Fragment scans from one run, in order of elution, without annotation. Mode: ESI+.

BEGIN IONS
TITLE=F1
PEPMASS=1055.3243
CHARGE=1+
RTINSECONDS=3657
774.7415 14
881.6948 18
994.1544 15
995.4649 21
996.9496 19
997.9336 16
1017.7596 15
1019.8295 100
1037.1498 27
1038.1891 51
END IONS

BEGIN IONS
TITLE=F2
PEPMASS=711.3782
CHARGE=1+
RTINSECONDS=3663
319.3690 21
337.3408 80
340.0123 21
565.6532 100
587.6407 48
591.6752 46
612.6244 15
613.6645 25
693.8575 20
694.4830 31
END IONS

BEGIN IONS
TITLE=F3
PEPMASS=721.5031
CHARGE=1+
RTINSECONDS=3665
183.9969 100
185.0208 11
566.6758 4
580.6670 8
597.6246 3
661.7173 2
663.7797 4
702.8038 3
703.7227 10
704.7358 3
END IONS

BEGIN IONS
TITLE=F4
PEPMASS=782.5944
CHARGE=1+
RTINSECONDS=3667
361.2876 15
362.3049 22
390.3132 28
420.3958 67
421.3367 100
422.3209 50
641.6481 28
723.5660 47
763.6709 12
764.6486 26
END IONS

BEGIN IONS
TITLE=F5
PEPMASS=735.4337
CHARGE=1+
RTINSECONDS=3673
183.9650 29
321.9775 25
361.3527 35
379.3502 100
589.5468 6
593.6343 9
594.5877 12
611.5466 10
637.5746 9
718.1905 35
END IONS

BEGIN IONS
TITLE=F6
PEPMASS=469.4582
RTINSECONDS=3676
397.4671 20
451.5318 100
END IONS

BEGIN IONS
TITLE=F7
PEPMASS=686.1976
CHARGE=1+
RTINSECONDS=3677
149.0447 45
221.0841 63
341.0172 96
342.0180 53
343.0152 100
355.0694 58
357.0671 60
359.0281 52
361.0257 54
431.0863 51
END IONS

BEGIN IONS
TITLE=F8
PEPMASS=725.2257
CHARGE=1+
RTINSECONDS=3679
361.2856 28
362.3648 22
364.2713 100
365.2786 57
601.6451 20
627.6906 48
666.5590 54
681.5678 55
682.6445 40
707.7391 42
END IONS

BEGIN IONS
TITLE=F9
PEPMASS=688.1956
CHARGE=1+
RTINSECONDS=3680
221.0841 41
223.0801 33
341.0171 35
342.0177 35
343.0150 100
344.0150 44
345.0124 39
357.0675 59
361.0256 54
431.0863 34
END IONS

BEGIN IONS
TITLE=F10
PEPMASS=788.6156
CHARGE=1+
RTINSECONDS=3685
184.0305 100
185.0202 11
664.7849 2
691.5923 2
771.7775 3
END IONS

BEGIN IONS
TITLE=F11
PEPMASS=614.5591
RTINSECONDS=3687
264.1831 6
313.2158 26
314.2360 44
315.2358 24
339.3343 14
340.2548 40
341.2658 29
579.5646 100
596.5869 19
597.5206 93
END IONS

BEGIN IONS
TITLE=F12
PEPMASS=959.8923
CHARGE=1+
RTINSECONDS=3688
491.5502 100
796.7500 37
797.7720 36
798.7440 14
837.5623 26
877.7500 16
899.6772 25
900.7684 28
942.0078 65
942.9174 36
END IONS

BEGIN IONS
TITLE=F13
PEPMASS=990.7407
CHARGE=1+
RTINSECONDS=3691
547.4198 10
648.6975 31
796.6639 15
828.9019 10
850.7286 11
896.9786 10
931.0049 20
932.0857 11
972.9306 100
973.9108 13
END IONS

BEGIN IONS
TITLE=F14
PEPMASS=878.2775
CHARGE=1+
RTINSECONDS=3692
167.9803 6
184.0730 42
237.0789 100
301.9863 7
425.1833 7
436.0094 7
551.9971 6
598.6422 6
693.1674 7
751.8097 7
END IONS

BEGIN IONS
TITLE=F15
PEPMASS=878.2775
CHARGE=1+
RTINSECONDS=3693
237.0432 23
311.1154 3
533.2088 2
607.2618 7
796.7523 2
828.3619 13
829.2720 100
END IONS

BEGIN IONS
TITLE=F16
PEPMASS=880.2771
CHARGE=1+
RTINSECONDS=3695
163.0603 4
223.0639 2
237.0791 100
238.0796 25
239.0756 22
311.0977 5
END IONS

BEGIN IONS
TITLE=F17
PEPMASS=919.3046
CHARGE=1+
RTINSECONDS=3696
113.8672 4
184.0731 100
185.0764 17
267.9296 6
290.6795 6
352.2239 5
410.9498 5
670.8424 5
736.5119 6
876.5946 5
END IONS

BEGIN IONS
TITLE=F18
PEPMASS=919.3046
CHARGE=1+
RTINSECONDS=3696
734.7300 30
831.6551 34
836.7762 86
837.7069 93
838.5674 20
858.6799 84
859.7530 100
860.8069 23
900.8290 87
901.7745 69
END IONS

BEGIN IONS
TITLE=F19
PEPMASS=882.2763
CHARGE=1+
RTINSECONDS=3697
163.0604 5
207.0680 3
223.0644 4
237.0792 100
238.0797 47
239.0758 60
240.0771 10
241.0717 4
311.0970 4
313.0952 3
END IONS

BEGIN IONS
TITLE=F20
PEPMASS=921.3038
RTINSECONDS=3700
736.7371 16
835.6714 48
836.7010 61
838.6674 100
839.6902 95
841.4573 11
860.7849 20
861.5810 25
902.8030 14
903.8520 19
END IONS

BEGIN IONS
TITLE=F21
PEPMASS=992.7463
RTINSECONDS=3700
649.6942 24
650.6689 18
810.7026 28
932.6458 47
933.6550 22
934.7631 40
957.7870 23
970.9776 18
974.7549 100
975.7765 83
END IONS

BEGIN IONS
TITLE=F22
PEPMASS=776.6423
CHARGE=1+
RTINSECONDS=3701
183.9590 100
184.9373 20
185.9514 4
635.6278 3
652.6529 26
733.5475 2
776.6384 8
END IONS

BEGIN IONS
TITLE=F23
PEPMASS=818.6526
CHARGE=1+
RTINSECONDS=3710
124.9997 3
184.0730 100
185.0767 25
186.0775 12
END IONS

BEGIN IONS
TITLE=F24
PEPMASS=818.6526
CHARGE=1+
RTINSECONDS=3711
183.9954 100
184.9836 33
185.9975 13
385.2548 5
434.3799 24
633.5975 48
759.5687 10
775.5533 3
800.7157 9
END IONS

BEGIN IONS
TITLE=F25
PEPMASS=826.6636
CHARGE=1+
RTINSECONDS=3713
183.9465 100
184.9160 6
221.8867 5
627.5488 24
685.6256 65
725.4891 11
766.6052 3
767.5461 6
783.5196 4
808.7655 2
END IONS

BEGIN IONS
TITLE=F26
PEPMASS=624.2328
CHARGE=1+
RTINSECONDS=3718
147.0656 16
149.0448 32
207.0322 29
221.0843 100
225.0428 51
239.0950 25
281.0511 31
295.1031 29
299.0614 18
606.6144 23
END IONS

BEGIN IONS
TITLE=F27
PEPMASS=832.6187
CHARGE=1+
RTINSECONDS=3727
359.2845 15
387.3119 10
420.3453 5
446.3856 40
472.4296 7
474.4124 100
633.6144 5
773.5930 5
789.6812 6
814.7010 19
END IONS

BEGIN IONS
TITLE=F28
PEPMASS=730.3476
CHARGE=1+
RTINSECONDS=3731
95.0858 3
109.1005 3
184.0735 7
265.2511 4
294.3156 6
339.2889 100
348.7136 3
367.3198 21
392.2920 11
730.3505 94
END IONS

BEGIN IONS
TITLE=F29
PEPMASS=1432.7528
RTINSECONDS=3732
725.5424 50
780.6140 50
823.8964 61
830.8529 46
838.8870 61
851.7174 33
969.6929 35
1104.8259 33
1376.8761 46
1415.1541 100
END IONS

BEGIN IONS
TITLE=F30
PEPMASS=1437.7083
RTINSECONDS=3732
809.1356 40
1154.9658 35
1196.1003 62
1273.3024 40
1279.1675 40
1377.2198 76
1418.5557 35
1419.4060 90
1420.3795 62
1437.6921 100
END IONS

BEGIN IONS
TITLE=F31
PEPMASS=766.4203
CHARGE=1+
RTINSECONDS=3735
120.9659 10
146.9817 15
164.0081 14
184.0730 100
294.3153 5
322.3457 5
323.3495 5
668.4737 17
707.4969 7
723.5281 9
END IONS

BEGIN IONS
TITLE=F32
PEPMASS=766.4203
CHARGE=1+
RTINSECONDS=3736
183.9608 21
406.3531 5
625.5305 43
641.6602 26
642.6298 9
668.5370 36
707.5471 100
723.5748 91
748.6177 8
749.5925 8
END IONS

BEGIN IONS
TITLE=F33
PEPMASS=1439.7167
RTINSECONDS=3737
571.6561 39
758.9399 35
767.0202 41
796.7018 35
816.7876 36
839.6384 57
1378.9697 46
1404.1115 43
1421.3154 100
1422.1927 36
END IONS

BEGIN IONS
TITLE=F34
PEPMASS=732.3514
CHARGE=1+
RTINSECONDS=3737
184.0179 100
339.3901 5
340.3611 4
392.3257 13
393.3920 13
394.3213 6
591.6912 32
713.7898 5
714.7260 16
715.6730 4
END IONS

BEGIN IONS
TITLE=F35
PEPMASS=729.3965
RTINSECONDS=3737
333.3909 39
339.2852 31
351.4194 58
352.3416 49
353.4140 100
390.2938 46
391.3534 71
669.5086 72
711.6987 88
712.4402 78
END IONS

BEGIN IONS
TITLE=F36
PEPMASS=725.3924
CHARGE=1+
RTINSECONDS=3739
333.3857 26
340.0308 28
351.3831 100
706.8839 4
708.3257 42
END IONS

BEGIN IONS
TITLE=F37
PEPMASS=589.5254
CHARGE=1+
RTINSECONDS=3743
307.2879 26
501.4456 5
515.5480 7
523.6049 5
529.4681 13
531.5468 19
547.5298 5
553.5078 8
571.5752 100
572.5359 27
END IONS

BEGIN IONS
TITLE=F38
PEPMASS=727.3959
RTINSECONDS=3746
340.0481 15
342.1266 19
351.3694 100
352.4026 47
353.3330 67
364.2977 25
365.2083 16
668.5892 33
709.8909 49
710.5331 62
END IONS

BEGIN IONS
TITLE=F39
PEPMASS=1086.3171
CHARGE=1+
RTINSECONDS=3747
281.1401 35
355.0793 100
356.0883 54
429.1405 52
430.1217 38
503.1572 49
504.1696 39
1037.6792 38
1038.3186 97
1070.2069 42
END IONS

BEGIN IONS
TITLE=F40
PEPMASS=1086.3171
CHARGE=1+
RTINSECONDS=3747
281.0006 30
341.0580 16
355.0519 96
429.0801 50
445.0953 16
503.0696 49
1037.1478 100
1051.2534 25
1053.1052 33
1069.0758 32
END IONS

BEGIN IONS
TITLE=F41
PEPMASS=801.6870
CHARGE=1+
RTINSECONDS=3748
183.9910 100
184.9854 3
659.7143 3
660.6995 31
783.7157 13
END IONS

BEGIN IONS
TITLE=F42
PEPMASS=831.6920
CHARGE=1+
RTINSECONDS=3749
183.9957 100
668.7340 2
669.7440 10
690.6769 2
787.6213 4
788.6229 21
813.1299 2
813.7659 34
END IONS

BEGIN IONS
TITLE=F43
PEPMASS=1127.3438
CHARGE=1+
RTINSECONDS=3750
931.5027 34
934.5671 34
1012.9025 36
1039.9813 34
1067.7965 45
1069.0063 63
1093.0275 31
1110.1079 73
1111.0632 100
1119.8186 33
END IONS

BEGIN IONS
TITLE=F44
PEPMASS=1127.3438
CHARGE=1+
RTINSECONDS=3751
853.7633 28
965.1658 21
967.9058 21
1039.0820 59
1044.7556 20
1067.1049 38
1067.9403 52
1069.4280 31
1109.0178 100
1109.9089 75
END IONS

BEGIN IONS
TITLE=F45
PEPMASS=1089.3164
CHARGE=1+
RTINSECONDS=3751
355.1364 57
356.1500 39
357.2260 36
429.1793 31
430.1874 38
431.2012 30
1039.5637 34
1040.3052 100
1054.3715 52
1072.2412 33
END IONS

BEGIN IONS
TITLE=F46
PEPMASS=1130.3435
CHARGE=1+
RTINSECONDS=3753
854.0133 27
902.8542 31
932.5845 30
1019.2242 38
1026.0575 30
1070.1617 85
1086.8911 35
1103.7648 26
1112.8934 100
1115.0747 34
END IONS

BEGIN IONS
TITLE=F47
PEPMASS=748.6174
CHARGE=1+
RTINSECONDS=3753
184.0062 100
184.9991 3
364.2622 9
385.3177 3
607.6221 10
730.8051 3
END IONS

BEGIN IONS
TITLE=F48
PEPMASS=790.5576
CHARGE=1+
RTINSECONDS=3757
183.9953 100
184.9839 11
605.6177 49
649.6416 6
665.6859 2
666.7405 7
731.5791 3
747.4970 3
771.7396 3
772.7425 4
END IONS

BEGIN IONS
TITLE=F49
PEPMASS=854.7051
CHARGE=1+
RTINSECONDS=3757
146.9815 3
184.0730 41
185.0768 6
186.0773 3
670.6087 13
671.6129 100
794.6034 5
795.6046 67
811.5521 2
END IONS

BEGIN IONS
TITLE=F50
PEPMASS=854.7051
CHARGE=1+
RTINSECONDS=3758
183.9944 2
655.6822 7
671.7275 3
794.6980 9
795.7181 100
796.7397 5
811.5772 4
836.7908 5
END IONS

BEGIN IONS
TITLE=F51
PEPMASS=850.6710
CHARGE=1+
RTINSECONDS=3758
124.9999 2
184.0735 30
185.0771 2
484.3246 2
512.3620 1
670.6119 1
688.6221 2
689.6255 1
850.6735 100
END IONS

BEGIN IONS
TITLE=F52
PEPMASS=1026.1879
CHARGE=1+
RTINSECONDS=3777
147.0655 23
149.0445 66
221.0842 43
400.9826 22
460.9510 39
534.9701 30
594.9366 43
654.9039 34
728.9207 100
864.6819 20
END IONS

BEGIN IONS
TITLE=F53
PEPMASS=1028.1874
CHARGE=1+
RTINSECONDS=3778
833.2408 3
906.2216 5
907.0899 20
993.5237 2
995.0468 100
1010.0267 4
1011.1338 18
END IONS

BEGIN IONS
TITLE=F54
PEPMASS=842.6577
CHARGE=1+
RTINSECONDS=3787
183.9697 100
184.9980 3
657.5765 10
680.7143 5
782.8326 4
783.6580 10
784.7757 6
787.3481 17
799.5466 3
824.7651 10
END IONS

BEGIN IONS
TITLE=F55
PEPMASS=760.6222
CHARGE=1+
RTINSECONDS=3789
184.0023 24
364.2581 9
365.2774 10
392.3269 8
393.3096 11
420.3677 13
421.3537 19
422.3544 11
619.6535 100
742.6772 9
END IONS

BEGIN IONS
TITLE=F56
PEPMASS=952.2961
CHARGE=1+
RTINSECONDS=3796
237.0377 18
311.0823 3
607.2689 4
681.2657 7
902.3763 13
903.3340 100
END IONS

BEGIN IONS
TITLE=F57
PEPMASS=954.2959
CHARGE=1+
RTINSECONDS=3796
163.0602 4
207.0682 3
223.0638 3
237.0790 100
238.0794 26
239.0755 19
311.0976 6
END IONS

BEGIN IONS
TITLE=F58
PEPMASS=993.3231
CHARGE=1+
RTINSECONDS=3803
496.5621 95
497.5812 100
498.3930 3
830.8494 3
870.6437 2
908.4435 2
919.7866 3
933.6979 3
974.9081 3
975.9238 8
END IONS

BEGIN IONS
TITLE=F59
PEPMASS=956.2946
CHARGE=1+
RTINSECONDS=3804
163.0601 5
207.0683 3
237.0790 100
238.0794 41
239.0754 53
240.0767 9
311.0968 4
843.3923 6
899.4553 30
900.4579 17
END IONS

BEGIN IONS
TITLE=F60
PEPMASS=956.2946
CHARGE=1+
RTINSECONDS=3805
237.0177 9
238.0144 5
239.0245 5
685.2527 3
899.5267 12
900.5499 12
905.3456 3
906.4314 14
907.2921 100
END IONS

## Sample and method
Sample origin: Homo sapiens
Instrument: LTQ Orbitrap Velos
Treatment: MERS-CoV delta35 mutant infection
Material: Calu-3 2B4 cells
Method: lipidomics, positive mode
Time: 3 hours
Study: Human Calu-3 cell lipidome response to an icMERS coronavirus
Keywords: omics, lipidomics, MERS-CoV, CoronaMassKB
